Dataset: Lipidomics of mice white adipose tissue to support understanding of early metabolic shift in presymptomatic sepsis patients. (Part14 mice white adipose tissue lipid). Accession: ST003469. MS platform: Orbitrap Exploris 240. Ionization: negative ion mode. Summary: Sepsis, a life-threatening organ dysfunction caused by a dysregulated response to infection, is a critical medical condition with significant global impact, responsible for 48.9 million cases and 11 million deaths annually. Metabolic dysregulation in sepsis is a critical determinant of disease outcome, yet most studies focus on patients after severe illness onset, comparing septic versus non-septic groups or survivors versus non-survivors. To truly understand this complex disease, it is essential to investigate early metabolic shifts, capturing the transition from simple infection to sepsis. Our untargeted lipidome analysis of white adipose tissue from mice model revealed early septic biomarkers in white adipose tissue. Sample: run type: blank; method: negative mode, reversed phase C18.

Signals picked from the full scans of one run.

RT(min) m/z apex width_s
11.62 482.811 1.2e5 3
11.62 212.911 8.7e4 3
11.62 225.798 8.0e4 7
11.62 307.935 6.1e4 7
11.88 248.900 9.0e4 319
12.08 341.913 9.2e4 229
12.09 351.941 6.2e4 215
12.09 212.911 5.6e4 5
12.40 372.901 1.7e5 765
12.58 618.786 6.2e4 109
12.87 352.853 1.6e5 3
12.88 321.904 1.0e5 591
12.89 349.944 1.0e5 239
12.93 212.911 8.1e4 3
13.05 301.863 6.5e4 24
13.11 275.824 8.5e4 118
13.12 339.200 2.6e5 24
13.12 297.869 1.6e5 199
13.13 496.103 9.3e4 26
13.18 218.817 1.0e5 38
13.20 299.866 1.4e5 80
13.20 515.115 6.2e4 11
13.20 346.881 5.6e4 41
13.21 1180.128 4.6e5 3
13.21 1178.130 3.0e5 3
13.21 1190.157 2.8e5 3
13.21 1099.271 2.3e5 3
13.21 1189.160 2.2e5 3
13.21 1188.160 1.8e5 3
13.21 1169.239 1.3e5 3
13.21 223.028 1.1e5 5
13.21 1090.243 8.8e4 2
13.21 494.244 8.3e4 24
13.21 1216.105 7.4e4 3
13.21 1167.257 6.9e4 3
13.21 313.078 6.3e4 12
13.22 492.109 2.7e5 26
13.22 263.889 2.3e5 419
13.22 239.060 1.4e5 5
13.22 203.074 1.0e5 18
13.22 1203.135 8.3e4 3
13.22 232.915 7.5e4 13
13.22 420.068 7.2e4 32
13.22 1089.242 5.8e4 3
13.23 502.137 3.8e5 30
13.23 307.897 7.1e4 32
13.23 544.184 6.9e4 17
13.23 344.885 5.9e4 47
13.25 424.911 6.1e4 18
13.26 493.242 3.4e5 23
13.26 495.108 7.2e4 24
13.26 522.195 7.2e4 22
13.27 504.135 2.3e5 31
13.27 203.087 2.1e5 33
13.27 433.871 6.8e4 69
13.28 261.892 3.5e5 719
13.28 220.814 1.1e5 51
13.28 225.799 6.1e4 15
13.29 202.079 7.1e5 30
13.29 617.226 1.2e5 41
13.31 310.931 2.5e5 468
13.31 446.102 1.7e5 41
13.31 608.192 1.2e5 51
13.31 505.137 8.7e4 21
13.31 576.174 8.2e4 25
13.31 456.132 8.0e4 34
13.31 610.190 5.8e4 26
13.33 606.195 1.4e5 31
13.33 565.281 5.6e4 22
13.34 219.892 2.5e5 85
13.34 574.177 9.6e4 40
13.34 223.886 8.4e4 49
13.34 514.164 5.9e4 28
13.34 609.194 5.7e4 33
13.35 616.224 2.6e5 50
13.35 418.071 2.0e5 34
13.36 491.359 2.1e5 43
13.37 628.250 7.3e4 28
13.38 747.384 3.0e5 4
13.38 618.221 1.9e5 47
13.38 512.166 1.8e5 27
13.38 757.413 1.2e5 4
13.38 751.378 1.0e5 3
13.38 610.561 7.7e4 12
13.39 221.889 2.2e5 139
13.39 607.328 1.4e5 46
13.39 759.412 1.1e5 3
13.39 644.850 7.8e4 38
13.39 391.887 6.2e4 18
13.39 501.859 5.7e4 51
13.40 416.074 2.1e5 33
13.40 627.255 6.4e4 22
13.41 609.557 1.8e5 12
13.41 619.223 7.3e4 44
13.42 626.547 1.1e5 11
13.42 599.528 7.4e4 11
13.42 608.331 5.8e4 14
13.44 576.863 9.6e4 76
13.44 300.902 7.4e4 265
13.45 626.253 1.3e5 37
